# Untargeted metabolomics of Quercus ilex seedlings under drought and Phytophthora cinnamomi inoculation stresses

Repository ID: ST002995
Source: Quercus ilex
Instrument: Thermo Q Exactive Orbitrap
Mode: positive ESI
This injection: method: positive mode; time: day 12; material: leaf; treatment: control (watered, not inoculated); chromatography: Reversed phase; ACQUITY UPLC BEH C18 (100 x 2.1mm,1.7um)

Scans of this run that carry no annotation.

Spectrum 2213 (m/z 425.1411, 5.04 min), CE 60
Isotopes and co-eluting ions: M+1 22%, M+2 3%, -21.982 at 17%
106.2845 , 2 | 425.1407 , 100

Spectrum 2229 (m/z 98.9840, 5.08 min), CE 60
62.9630 , 1 | 80.9734 , 3 | 81.0698 , 1 | 98.9841 , 100

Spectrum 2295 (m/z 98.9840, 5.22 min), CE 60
62.9630 , 1 | 80.9735 , 3 | 98.9841 , 100

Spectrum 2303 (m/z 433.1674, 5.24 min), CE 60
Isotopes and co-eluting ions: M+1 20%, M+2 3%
199.0573 , 1 | 275.1097 , 1 | 317.1209 , 2 | 373.1465 , 5 | 433.1677 , 100

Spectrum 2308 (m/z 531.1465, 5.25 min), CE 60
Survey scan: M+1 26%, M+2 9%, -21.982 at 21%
78.0415 , 5 | 217.0831 , 12 | 357.1151 , 11 | 369.1560 , 9 | 375.1242 , 11 | 531.1441 , 100

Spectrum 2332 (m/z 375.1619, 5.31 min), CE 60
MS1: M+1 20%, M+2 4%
81.0704 , 1 | 87.0440 , 2 | 91.0540 , 2 | 103.0546 , 1 | 105.0451 , 1 | 161.0598 , 1 | 165.0699 , 1 | 167.0699 , 2 | 276.0317 , 1 | 375.1621 , 100

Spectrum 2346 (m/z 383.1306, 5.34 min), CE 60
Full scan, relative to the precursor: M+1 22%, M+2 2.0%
132.0586 , 1 | 180.1751 , 1 | 203.0541 , 2 | 243.0515 , 1 | 284.0858 , 2 | 323.1088 , 4 | 365.1263 , 1 | 383.1309 , 100

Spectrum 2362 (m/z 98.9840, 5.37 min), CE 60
62.9630 , 1 | 80.9735 , 3 | 98.9841 , 100

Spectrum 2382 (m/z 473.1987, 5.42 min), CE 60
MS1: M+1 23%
91.0543 , 1 | 93.0699 , 1 | 388.1333 , 1 | 473.1996 , 100

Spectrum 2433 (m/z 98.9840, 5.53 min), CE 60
62.9631 , 1 | 80.9735 , 2 | 98.9841 , 100

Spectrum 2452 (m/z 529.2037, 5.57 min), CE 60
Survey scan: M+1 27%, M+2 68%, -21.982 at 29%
82.0982 , 6 | 91.0541 , 7 | 112.0549 , 5 | 178.1445 , 5 | 195.0659 , 5 | 195.1609 , 5 | 202.1782 , 5 | 346.8977 , 5 | 434.7714 , 7 | 529.2007 , 100

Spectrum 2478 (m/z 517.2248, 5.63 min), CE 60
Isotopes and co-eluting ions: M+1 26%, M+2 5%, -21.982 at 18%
55.9343 , 1 | 56.9649 , 1 | 98.9751 , 1 | 300.9832 , 1 | 331.0983 , 1 | 374.9814 , 2 | 432.1615 , 2 | 448.5100 , 1 | 477.8771 , 1 | 517.2253 , 100

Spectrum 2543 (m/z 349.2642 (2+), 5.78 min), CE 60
69.0697 , 15 | 79.0541 , 10 | 96.0806 , 17 | 113.1071 , 5 | 114.0913 , 100 | 115.0945 , 5 | 209.1646 , 6 | 322.2484 , 4 | 453.3429 , 5 | 566.4273 , 4

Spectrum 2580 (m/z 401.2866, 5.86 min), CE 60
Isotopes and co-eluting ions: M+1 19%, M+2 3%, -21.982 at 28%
69.0446 , 1 | 91.0543 , 2 | 119.0188 , 2 | 143.0182 , 1 | 161.0305 , 1 | 167.0700 , 1 | 208.0515 , 2 | 315.0860 , 1 | 330.1095 , 1 | 401.2871 , 100

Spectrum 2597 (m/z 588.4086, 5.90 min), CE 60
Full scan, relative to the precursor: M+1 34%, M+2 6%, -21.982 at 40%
570.3987 , 1 | 588.4091 , 100

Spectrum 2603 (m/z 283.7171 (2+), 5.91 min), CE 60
69.0698 , 13 | 79.0541 , 10 | 96.0806 , 21 | 97.0647 , 2 | 113.1072 , 7 | 114.0913 , 100 | 115.0946 , 4 | 209.1646 , 6 | 322.2482 , 4 | 453.3432 , 3

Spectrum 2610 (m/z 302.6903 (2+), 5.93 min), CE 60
56.9649 , 7 | 69.0698 , 9 | 79.0541 , 5 | 96.0807 , 16 | 228.1381 , 5 | 237.1433 , 7 | 266.6695 , 3 | 275.6759 , 3 | 293.6854 , 14 | 302.6909 , 100

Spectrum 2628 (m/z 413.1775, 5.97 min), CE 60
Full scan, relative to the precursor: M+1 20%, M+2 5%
103.2935 , 2 | 105.0699 , 1 | 328.1128 , 3 | 413.1776 , 100

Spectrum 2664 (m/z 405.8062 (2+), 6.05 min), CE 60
69.0698 , 16 | 79.0541 , 10 | 96.0806 , 19 | 113.1072 , 6 | 114.0913 , 100 | 115.0945 , 5 | 209.1648 , 7 | 227.1751 , 3 | 228.1591 , 6 | 566.4281 , 5

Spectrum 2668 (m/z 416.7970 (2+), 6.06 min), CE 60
69.0698 , 18 | 79.0541 , 24 | 93.0698 , 11 | 96.0807 , 19 | 114.0913 , 100 | 121.1011 , 11 | 351.7424 , 27 | 360.2551 , 13 | 408.2847 , 26 | 416.7972 , 22

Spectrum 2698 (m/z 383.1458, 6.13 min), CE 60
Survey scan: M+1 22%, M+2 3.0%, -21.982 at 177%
52.0543 , 16 | 56.9651 , 23 | 76.8814 , 15 | 91.0543 , 20 | 93.0702 , 29 | 287.2512 , 26 | 311.2397 , 22 | 353.1375 , 36 | 383.1498 , 100

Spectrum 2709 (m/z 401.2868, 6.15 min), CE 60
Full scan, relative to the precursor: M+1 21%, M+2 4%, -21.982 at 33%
79.0540 , 1 | 91.0541 , 1 | 121.1010 , 1 | 208.0520 , 1 | 244.1748 , 1 | 269.0818 , 1 | 281.9088 , 1 | 315.0855 , 1 | 330.1092 , 1 | 401.2871 , 100

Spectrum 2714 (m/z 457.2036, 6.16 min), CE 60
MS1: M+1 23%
50.7980 , 3 | 50.8007 , 3 | 114.3000 , 2 | 372.1396 , 3 | 457.2039 , 100

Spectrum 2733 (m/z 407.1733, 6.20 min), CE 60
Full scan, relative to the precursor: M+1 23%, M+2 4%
56.9649 , 100 | 119.0168 , 3 | 137.0274 , 5 | 177.0585 , 13 | 195.0692 , 19 | 197.0851 , 3 | 213.0798 , 3 | 223.0639 , 4 | 241.0746 , 19 | 259.0852 , 15

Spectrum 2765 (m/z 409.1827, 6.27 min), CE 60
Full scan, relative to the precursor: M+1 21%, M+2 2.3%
247.1307 , 1 | 409.1832 , 100

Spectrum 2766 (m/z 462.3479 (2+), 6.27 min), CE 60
69.0698 , 15 | 79.0541 , 10 | 96.0806 , 21 | 113.1072 , 7 | 114.0913 , 100 | 115.0946 , 5 | 209.1646 , 8 | 227.1749 , 5 | 228.1592 , 9 | 566.4310 , 4

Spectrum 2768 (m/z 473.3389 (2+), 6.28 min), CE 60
69.0698 , 16 | 79.0541 , 17 | 96.0807 , 22 | 114.0913 , 100 | 408.2843 , 22 | 416.7972 , 18 | 417.2995 , 10 | 464.8280 , 20 | 465.3280 , 11 | 473.3393 , 37

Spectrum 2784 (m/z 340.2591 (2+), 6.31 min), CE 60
69.0697 , 14 | 79.0541 , 10 | 96.0806 , 19 | 97.0646 , 3 | 113.1071 , 6 | 114.0912 , 100 | 115.0945 , 4 | 209.1646 , 6 | 322.2482 , 3 | 435.3324 , 3

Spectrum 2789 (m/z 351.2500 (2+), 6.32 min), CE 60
69.0698 , 13 | 79.0541 , 10 | 96.0807 , 15 | 114.0913 , 100 | 285.7026 , 7 | 342.2446 , 15 | 342.7429 , 7 | 351.2474 , 14 | 588.4093 , 20 | 589.4119 , 6

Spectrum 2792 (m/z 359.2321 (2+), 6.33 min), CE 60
56.9649 , 5 | 69.0698 , 10 | 79.0542 , 4 | 96.0807 , 17 | 114.0913 , 4 | 170.0486 , 4 | 228.1377 , 4 | 293.6860 , 5 | 350.2280 , 4 | 359.2327 , 100

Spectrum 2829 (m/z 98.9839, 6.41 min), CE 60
62.9629 , 1 | 80.9734 , 2 | 98.9841 , 100

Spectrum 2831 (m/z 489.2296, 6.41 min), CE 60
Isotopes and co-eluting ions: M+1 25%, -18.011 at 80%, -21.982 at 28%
145.0854 , 1 | 321.1161 , 1 | 363.1259 , 9 | 364.1306 , 1 | 489.2303 , 100

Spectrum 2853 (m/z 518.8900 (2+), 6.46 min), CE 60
79.0541 , 11 | 96.0806 , 23 | 113.1072 , 8 | 114.0913 , 100 | 115.0945 , 6 | 209.1647 , 10 | 227.1752 , 6 | 228.1593 , 11 | 341.2419 , 5 | 678.5256 , 5

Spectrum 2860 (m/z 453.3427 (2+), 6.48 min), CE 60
69.0698 , 16 | 79.0541 , 12 | 96.0807 , 25 | 114.0913 , 100 | 115.0947 , 6 | 209.1647 , 6 | 228.1591 , 8 | 435.3321 , 6 | 548.4196 , 8 | 661.5053 , 5

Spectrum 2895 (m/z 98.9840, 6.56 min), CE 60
62.9630 , 1 | 80.9735 , 2 | 98.9841 , 100

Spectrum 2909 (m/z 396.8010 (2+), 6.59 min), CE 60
69.0696 , 13 | 79.0540 , 10 | 96.0805 , 21 | 113.1070 , 7 | 114.0910 , 100 | 115.0943 , 5 | 209.1642 , 7 | 226.1906 , 2 | 228.1587 , 3 | 322.2477 , 2

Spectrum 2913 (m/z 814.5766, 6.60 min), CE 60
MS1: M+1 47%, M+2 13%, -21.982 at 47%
796.5658 , 1 | 814.5775 , 100

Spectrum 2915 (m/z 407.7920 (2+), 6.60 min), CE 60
69.0698 , 15 | 79.0541 , 11 | 96.0806 , 17 | 114.0913 , 100 | 342.2452 , 10 | 398.7867 , 15 | 399.2869 , 8 | 407.7906 , 17 | 588.4117 , 6 | 701.4936 , 9

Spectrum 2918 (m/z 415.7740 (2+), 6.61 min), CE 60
69.0698 , 10 | 79.0541 , 4 | 96.0806 , 19 | 114.0913 , 8 | 170.0487 , 4 | 228.1379 , 3 | 237.1429 , 4 | 265.1221 , 3 | 293.6852 , 3 | 415.7747 , 100

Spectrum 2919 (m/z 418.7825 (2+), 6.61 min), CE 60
69.0698 , 5 | 79.0541 , 4 | 96.0807 , 6 | 113.1072 , 2 | 114.0913 , 27 | 121.1012 , 4 | 209.1651 , 2 | 418.7830 , 100 | 814.5771 , 28 | 815.5806 , 13

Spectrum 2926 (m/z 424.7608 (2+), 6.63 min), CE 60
69.0698 , 20 | 79.0542 , 14 | 96.0807 , 23 | 114.0913 , 100 | 158.0107 , 8 | 359.2142 , 11 | 415.7554 , 35 | 416.2564 , 18 | 416.7538 , 9 | 424.7609 , 54

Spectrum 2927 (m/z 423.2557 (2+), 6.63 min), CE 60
69.0698 , 32 | 79.0542 , 14 | 96.0807 , 51 | 113.1071 , 10 | 114.0913 , 100 | 213.0313 , 9 | 310.6777 , 14 | 358.2144 , 12 | 367.2177 , 10 | 414.7558 , 26

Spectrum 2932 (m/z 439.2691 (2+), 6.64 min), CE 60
69.0699 , 31 | 79.0543 , 11 | 96.0807 , 48 | 114.0912 , 100 | 123.0441 , 9 | 254.1352 , 15 | 310.6771 , 15 | 323.6836 , 9 | 359.2029 , 12 | 367.2185 , 13

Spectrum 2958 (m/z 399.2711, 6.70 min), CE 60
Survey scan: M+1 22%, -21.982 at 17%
67.0544 , 1 | 79.0540 , 1 | 91.0539 , 1 | 105.0699 , 1 | 107.0491 , 1 | 114.0911 , 1 | 133.1010 , 1 | 198.1735 , 1 | 219.1756 , 1 | 399.2715 , 100

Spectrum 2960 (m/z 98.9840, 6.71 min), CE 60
62.9629 , 1 | 80.9734 , 2 | 98.9841 , 100

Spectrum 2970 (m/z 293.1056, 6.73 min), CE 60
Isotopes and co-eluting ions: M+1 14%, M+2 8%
56.9649 , 31 | 84.9596 , 100 | 91.0541 , 8 | 102.9702 , 10 | 105.0699 , 4 | 137.0960 , 4 | 197.0483 , 4 | 265.1108 , 9 | 283.1216 , 9 | 293.1060 , 22

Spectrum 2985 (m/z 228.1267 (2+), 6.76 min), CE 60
56.9649 , 62 | 67.0543 , 35 | 79.0542 , 34 | 107.0857 , 53 | 108.0888 , 49 | 125.0963 , 47 | 126.0999 , 79 | 133.1008 , 38 | 153.0910 , 33 | 154.0943 , 100

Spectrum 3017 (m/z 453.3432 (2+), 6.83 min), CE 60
69.0697 , 14 | 79.0540 , 10 | 96.0806 , 23 | 113.1071 , 8 | 114.0912 , 100 | 115.0945 , 5 | 209.1645 , 10 | 226.1910 , 4 | 228.1590 , 5 | 322.2480 , 3

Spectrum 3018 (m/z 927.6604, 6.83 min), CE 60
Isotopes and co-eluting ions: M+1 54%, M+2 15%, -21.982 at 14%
103.0676 , 3 | 103.0755 , 3 | 909.6492 , 1 | 910.6525 , 1 | 927.6609 , 100

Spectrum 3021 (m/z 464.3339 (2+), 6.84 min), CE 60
69.0698 , 14 | 79.0541 , 13 | 96.0806 , 18 | 114.0913 , 100 | 398.7867 , 13 | 399.2867 , 7 | 455.3285 , 19 | 455.8293 , 11 | 464.3327 , 21 | 701.4974 , 7

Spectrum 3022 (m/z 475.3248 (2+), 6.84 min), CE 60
79.0541 , 1 | 91.4481 , 1 | 96.0806 , 2 | 114.0912 , 7 | 118.8301 , 1 | 118.8924 , 1 | 475.3251 , 100 | 909.6492 , 2 | 927.6611 , 14 | 928.6639 , 8

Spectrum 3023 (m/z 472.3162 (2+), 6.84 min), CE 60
69.0698 , 10 | 79.0541 , 5 | 96.0807 , 19 | 114.0913 , 12 | 170.0487 , 4 | 188.0591 , 4 | 237.1434 , 4 | 265.1217 , 3 | 283.1321 , 4 | 472.3168 , 100

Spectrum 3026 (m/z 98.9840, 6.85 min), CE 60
62.9630 , 1 | 80.9735 , 2 | 98.9841 , 100

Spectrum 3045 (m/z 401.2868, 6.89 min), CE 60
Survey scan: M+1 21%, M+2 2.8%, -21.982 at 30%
79.0541 , 1 | 85.0283 , 1 | 91.0540 , 1 | 93.0697 , 2 | 121.1013 , 1 | 167.0703 , 1 | 208.0520 , 1 | 315.0864 , 1 | 330.1095 , 2 | 401.2871 , 100

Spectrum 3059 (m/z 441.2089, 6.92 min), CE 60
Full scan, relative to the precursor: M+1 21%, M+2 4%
69.0617 , 1 | 81.0698 , 1 | 217.9503 , 1 | 356.1449 , 3 | 441.2081 , 100

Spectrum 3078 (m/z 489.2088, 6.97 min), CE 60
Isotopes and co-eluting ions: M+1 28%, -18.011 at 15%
67.0542 , 2 | 81.0697 , 2 | 91.0541 , 1 | 93.0699 , 1 | 95.0854 , 1 | 105.0699 , 1 | 121.1014 , 2 | 351.7056 , 1 | 404.1456 , 2 | 489.2097 , 100

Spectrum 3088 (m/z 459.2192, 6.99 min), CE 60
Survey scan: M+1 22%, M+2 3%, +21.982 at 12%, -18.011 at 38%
51.0220 , 2 | 51.0245 , 2 | 60.9822 , 1 | 95.0490 , 1 | 219.7675 , 1 | 243.0064 , 1 | 291.1066 , 1 | 319.0621 , 1 | 333.1143 , 10 | 459.2196 , 100

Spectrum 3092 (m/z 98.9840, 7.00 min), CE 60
62.9629 , 1 | 80.9735 , 2 | 98.9841 , 100

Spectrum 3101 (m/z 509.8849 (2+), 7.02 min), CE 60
79.0541 , 11 | 96.0806 , 26 | 113.1071 , 10 | 114.0912 , 100 | 115.0945 , 5 | 209.1647 , 12 | 226.1911 , 5 | 228.1591 , 8 | 322.2483 , 4 | 341.2424 , 4

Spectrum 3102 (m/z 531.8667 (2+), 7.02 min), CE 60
96.0806 , 1 | 114.0912 , 4 | 132.9655 , 1 | 209.1645 , 1 | 531.8670 , 100 | 1022.7346 , 1 | 1023.7343 , 1 | 1040.7444 , 12 | 1041.7478 , 8 | 1042.7491 , 2
